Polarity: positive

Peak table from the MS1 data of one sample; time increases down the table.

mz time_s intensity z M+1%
116.069 123 2.9e1 - -
364.054 123 1.5e1 - -
474.217 123 1.1e1 - -
133.105 123 5.2e1 - -
186.077 124 1.9e1 - -
143.118 126 1.2e1 - -
246.145 128 1.9e1 - -
143.962 128 1.1e1 - -
335.166 128 1.9e1 - -
322.082 128 1.6e1 - -
145.049 129 4.9e1 - -
127.038 129 2.3e1 - -
262.013 129 2.1e1 - -
505.248 129 1.4e1 - -
127.041 129 2.2e1 - -
156.029 130 1.7e1 - -
478.111 130 3.5e1 - -
128.950 131 3.0e1 - -
203.081 132 3.5e1 - -
221.093 132 2.4e1 - -
593.281 132 1.2e1 - -
568.132 133 5.7e1 1 38
130.966 133 4.3e1 - -
114.971 133 1.4e1 - -
259.068 133 1.1e1 - -
111.020 134 1.6e1 - -
299.077 134 1.4e1 - -
306.050 135 2.2e1 - -
347.189 139 2.4e1 - -
268.106 139 1.4e1 - -
140.048 140 1.2e1 - -
388.223 140 1.9e1 - -
283.127 141 4.5e1 - -
141.960 143 4.6e1 - -
179.049 143 2.1e1 - -
317.180 143 1.5e1 - -
130.969 145 3.6e1 - -
111.018 145 1.7e1 - -
535.131 145 2.9e1 - -
186.958 146 2.4e1 - -
145.927 146 1.1e1 - -
121.084 146 1.2e1 - -
143.068 147 3.2e1 - -
389.195 147 1.1e1 - -
281.113 148 1.4e1 - -
114.969 148 1.1e1 - -
149.061 153 3.5e1 - -
452.156 153 1.1e1 - -
103.053 154 2.7e1 - -
131.051 154 4.4e1 - -
141.959 155 4.2e1 - -
137.059 156 2.8e1 - -
201.121 156 1.1e1 - -
311.125 156 6.1e1 - -
434.155 156 3.4e1 - -
348.171 156 1.9e1 - -
434.158 157 4.2e1 - -
368.095 157 5.0e1 - -
141.962 157 3.6e1 - -
186.955 158 2.3e1 - -
155.034 159 2.4e1 - -
318.191 160 2.9e1 - -
261.039 160 2.3e1 - -
249.127 160 2.5e1 - -
195.122 160 2.1e1 - -
227.102 160 2.0e1 - -
202.106 163 4.9e1 - -
404.150 163 3.8e1 - -
111.982 163 1.7e1 - -
128.952 163 4.3e1 - -
111.020 164 2.4e1 - -
173.128 164 2.5e1 - -
333.183 165 1.2e1 - -
243.134 167 3.4e1 - -
331.003 167 2.6e1 - -
516.231 167 1.4e1 - -
159.030 168 2.8e1 - -
422.157 168 1.2e1 - -
449.217 168 1.1e1 - -
132.101 172 3.1e1 - -
159.026 172 3.1e1 - -
189.124 173 3.7e1 - -
231.168 174 5.2e1 - -
130.968 174 4.3e1 - -
171.989 174 1.1e1 - -
363.158 175 3.9e1 - -
168.068 177 3.0e1 - -
335.114 177 2.6e1 - -
359.231 179 2.1e1 - -
112.014 181 1.2e1 - -
261.126 182 1.9e1 - -
113.964 183 5.1e1 - -
130.965 183 5.0e1 - -
186.955 185 2.7e1 - -
111.984 185 1.4e1 - -
259.040 186 3.2e1 - -
117.934 186 1.2e1 - -
114.969 186 1.1e1 - -
130.968 187 4.0e1 - -
886.214 189 2.4e1 - -
111.019 191 2.7e1 - -
145.932 191 1.5e1 - -
115.964 191 1.2e1 - -
303.144 192 4.1e1 - -
146.061 192 3.0e1 - -
130.064 192 1.3e1 - -
413.139 193 1.5e1 - -
411.089 194 5.9e1 - -
207.064 194 3.8e1 - -
113.057 194 2.1e1 - -
308.167 194 1.6e1 - -
267.134 194 4.2e1 - -
787.190 194 3.3e1 - -
186.958 194 2.2e1 - -
166.088 195 1.3e1 - -
334.188 195 1.2e1 - -
112.960 195 1.2e1 - -
727.206 196 3.6e1 - -
114.970 198 1.3e1 - -
383.096 200 1.3e1 - -
573.248 201 3.7e1 - -
757.212 201 3.0e1 - -
227.166 201 1.8e1 - -
581.144 203 4.1e1 - -
259.107 203 2.1e1 - -
128.951 203 4.8e1 - -
599.148 203 4.1e1 - -
112.956 203 1.2e1 - -
551.913 204 5.2e1 - -
141.958 204 3.1e1 - -
114.092 204 1.4e1 - -
147.044 206 3.1e1 - -
259.111 207 2.1e1 - -
339.109 207 1.2e1 - -
186.958 208 3.1e1 - -
145.931 208 1.1e1 - -
787.231 208 4.6e1 - -
130.967 210 4.8e1 - -
259.102 211 2.3e1 - -
186.961 213 2.3e1 - -
139.022 213 1.1e1 - -
141.963 213 2.5e1 - -
743.197 214 1.9e1 - -
236.092 214 1.5e1 - -
111.983 214 1.4e1 - -
438.184 214 5.7e1 - -
293.117 215 1.8e1 - -
377.167 215 1.5e1 - -
608.101 217 6.1e1 - -
597.141 217 3.9e1 - -
1163.294 217 3.7e1 - -
681.068 217 3.2e1 - -
318.035 217 1.8e1 - -
1185.262 217 1.4e1 - -
481.110 219 1.2e1 - -
728.189 220 1.3e1 - -
263.133 220 1.2e1 - -
449.104 220 5.6e1 - -
467.115 220 4.8e1 - -
727.209 220 4.2e1 - -
565.148 220 2.6e1 - -
147.042 222 4.3e1 - -
616.260 223 2.0e1 - -
263.140 223 1.4e1 - -
743.201 223 4.1e1 - -
243.047 223 3.6e1 - -
112.014 224 1.3e1 - -
139.024 225 1.2e1 - -
111.020 226 3.0e1 - -
113.962 226 4.3e1 - -
141.959 226 3.7e1 - -
186.955 227 2.2e1 - -
636.070 227 3.0e1 - -
1200.231 227 1.3e1 - -
406.160 228 4.1e1 - -
1212.189 228 2.6e1 1 58
609.605 228 2.4e1 - -
461.112 228 2.4e1 - -
683.069 228 2.2e1 - -
924.638 228 2.0e1 - -
1199.248 228 1.8e1 - -
1219.223 228 1.6e1 - -
338.042 228 1.1e1 - -
681.070 228 4.9e1 - -
338.542 228 3.2e1 - -
1164.278 228 2.5e1 - -
600.112 228 2.4e1 2 62
629.127 228 1.8e1 - -
1194.269 228 1.6e1 - -
1794.346 229 4.2e1 1 137
598.136 229 2.7e1 - -
318.028 229 2.0e1 1 35
634.555 229 2.2e1 - -
727.203 230 5.6e1 - -
406.166 230 5.2e1 - -
393.205 231 2.8e1 - -
933.245 231 1.1e1 - -
408.176 231 6.1e1 - -
130.966 231 5.2e1 - -
338.547 231 2.3e1 - -
580.882 231 1.7e1 - -
1741.431 232 3.1e1 - -
112.957 232 1.1e1 - -
600.097 232 3.7e1 - -
599.607 232 2.0e1 - -
601.111 232 1.9e1 - -
1167.265 233 3.5e1 - -
1200.222 233 2.5e1 - -
377.157 233 1.5e1 - -
723.084 234 5.5e1 - -
458.223 235 2.8e1 - -
614.637 235 4.4e1 - -
333.039 235 1.7e1 - -
627.161 236 3.8e1 - -
645.162 236 2.0e1 - -
649.110 236 2.4e1 - -
215.126 236 2.2e1 - -
787.187 237 2.4e1 - -
186.958 237 2.4e1 - -
640.260 238 3.2e1 - -
758.222 238 2.5e1 - -
436.174 238 1.6e1 - -
757.209 238 6.0e1 - -
111.985 239 1.5e1 - -
596.159 239 6.0e1 - -
422.156 239 4.3e1 - -
552.296 239 2.6e1 - -
432.000 240 3.6e1 - -
479.955 241 1.6e1 - -
309.062 241 1.5e1 - -
353.045 242 4.0e1 - -
128.952 242 3.6e1 - -
610.259 242 2.5e1 - -
433.115 243 1.7e1 - -
709.056 243 1.5e1 - -
331.058 243 1.2e1 - -
280.023 243 1.2e1 - -
1746.359 244 6.1e1 - -
1185.214 244 5.1e1 - -
445.108 244 4.7e1 - -
591.600 244 4.6e1 - -
416.234 244 1.7e1 - -
1132.318 244 3.9e1 - -
589.133 244 2.4e1 - -
584.112 244 2.1e1 - -
499.123 244 1.7e1 - -
901.133 244 1.4e1 2 71
1721.405 244 1.1e1 - -
1715.415 245 3.9e1 1 97
597.149 245 2.3e1 - -
728.189 245 3.3e1 - -
1295.186 245 3.2e1 - -
959.135 245 2.6e1 - -
141.961 247 2.8e1 - -
595.161 247 2.2e1 - -
1035.234 247 1.4e1 - -
471.086 248 6.0e1 - -
151.037 248 5.6e1 - -
481.088 248 2.0e1 - -
447.088 248 2.5e1 - -
691.303 248 1.6e1 - -
758.199 248 1.6e1 - -
603.101 249 4.1e1 - -
594.115 249 1.5e1 - -
267.149 249 1.1e1 - -
592.104 250 4.9e1 - -
664.062 250 4.5e1 1 61
330.546 250 3.0e1 - -
610.261 250 2.4e1 - -
1167.236 250 2.1e1 - -
1186.217 250 2.0e1 - -
593.613 250 1.1e1 - -
1746.360 250 2.0e1 1 140
303.136 251 3.6e1 - -
551.132 251 2.3e1 - -
186.953 251 2.1e1 - -
310.038 251 1.6e1 - -
604.111 251 1.4e1 - -
589.122 251 1.3e1 - -
159.099 252 1.8e1 - -
115.964 252 1.2e1 - -
145.932 252 1.2e1 - -
484.222 253 3.1e1 - -
577.153 253 2.4e1 - -
128.951 253 4.2e1 - -
634.224 253 3.9e1 - -
757.214 253 2.6e1 - -
177.054 253 2.1e1 - -
141.959 254 3.3e1 - -
612.160 255 1.7e1 - -
330.227 255 1.3e1 - -
337.056 255 2.1e1 - -
112.016 256 1.1e1 - -
449.101 256 3.3e1 - -
633.116 257 3.0e1 - -
646.083 257 1.7e1 - -
653.084 257 2.1e1 - -
634.105 257 1.8e1 - -
1228.273 257 1.3e1 - -
325.041 258 2.0e1 - -
552.306 258 4.8e1 - -
435.232 258 1.3e1 - -
787.226 259 1.8e1 - -
209.080 261 1.2e1 - -
815.215 261 4.2e1 - -
611.151 262 4.6e1 - -
128.953 262 4.3e1 - -
737.151 262 3.9e1 - -
741.192 262 3.6e1 - -
186.955 262 2.8e1 - -
579.160 262 2.3e1 - -
581.143 262 1.5e1 - -
327.159 263 4.3e1 - -
547.210 263 4.2e1 - -
197.078 263 1.9e1 - -
179.070 263 5.9e1 - -
406.050 263 2.3e1 - -
771.199 264 5.2e1 - -
664.071 264 3.6e1 - -
337.053 264 2.3e1 - -
598.167 264 1.6e1 - -
159.962 264 1.1e1 - -
666.077 264 1.4e1 - -
115.964 264 1.2e1 - -
1464.278 265 3.8e1 - -
663.119 265 2.6e1 - -
1436.306 265 1.5e1 - -
840.122 265 4.9e1 - -
801.184 265 4.8e1 - -
820.187 265 4.1e1 - -
665.084 265 2.7e1 - -
177.054 265 2.1e1 - -
785.190 266 3.9e1 - -
786.195 266 3.5e1 - -
657.162 266 2.1e1 - -
593.138 266 2.6e1 - -
141.961 267 3.1e1 - -
235.180 267 1.7e1 - -
155.031 267 1.6e1 - -
557.126 267 3.2e1 - -
804.419 268 1.8e1 - -
570.125 268 1.3e1 - -
567.157 268 1.1e1 - -
468.232 268 6.0e1 - -
579.167 268 4.3e1 - -
605.193 269 1.2e1 - -
209.085 269 1.2e1 - -
737.074 269 4.1e1 - -
496.222 269 2.1e1 - -
737.402 269 1.9e1 - -
771.209 270 5.4e1 - -
611.158 270 5.3e1 - -
360.214 270 1.1e1 - -
483.242 270 3.8e1 - -
374.225 271 4.5e1 - -
705.141 271 1.8e1 - -
358.306 271 1.8e1 - -
514.909 271 1.5e1 - -
186.956 271 3.1e1 - -
716.142 271 1.7e1 - -
715.129 272 5.7e1 - -
139.021 272 1.1e1 - -
173.126 272 1.3e1 - -
597.163 273 2.6e1 - -
279.173 273 5.2e1 - -
564.351 273 3.1e1 - -
455.094 273 2.4e1 - -
169.980 273 1.3e1 - -
128.951 274 4.9e1 - -
569.311 274 2.4e1 - -
771.682 274 1.3e1 - -
758.204 275 3.1e1 - -
423.126 275 2.1e1 - -
612.154 275 1.2e1 - -
112.017 275 1.2e1 - -
579.168 276 4.3e1 - -
141.958 276 4.1e1 - -
565.150 277 3.5e1 - -
110.017 277 1.5e1 - -
163.130 278 2.4e1 - -
767.151 278 1.6e1 - -
559.162 279 4.2e1 - -
193.088 279 1.7e1 - -
175.071 279 1.3e1 - -
594.150 280 6.2e1 - -
544.177 280 4.7e1 - -
137.059 280 3.7e1 - -
609.175 280 3.7e1 1 41
186.955 280 2.7e1 - -
609.184 280 4.8e1 - -
596.170 281 3.5e1 - -
165.055 281 4.7e1 - -
360.205 282 1.9e1 - -
608.365 282 2.6e1 - -
831.240 284 3.2e1 1 47
578.160 284 2.2e1 - -
112.014 285 1.2e1 - -
339.071 285 5.1e1 - -
801.228 286 5.9e1 - -
111.984 286 1.6e1 - -
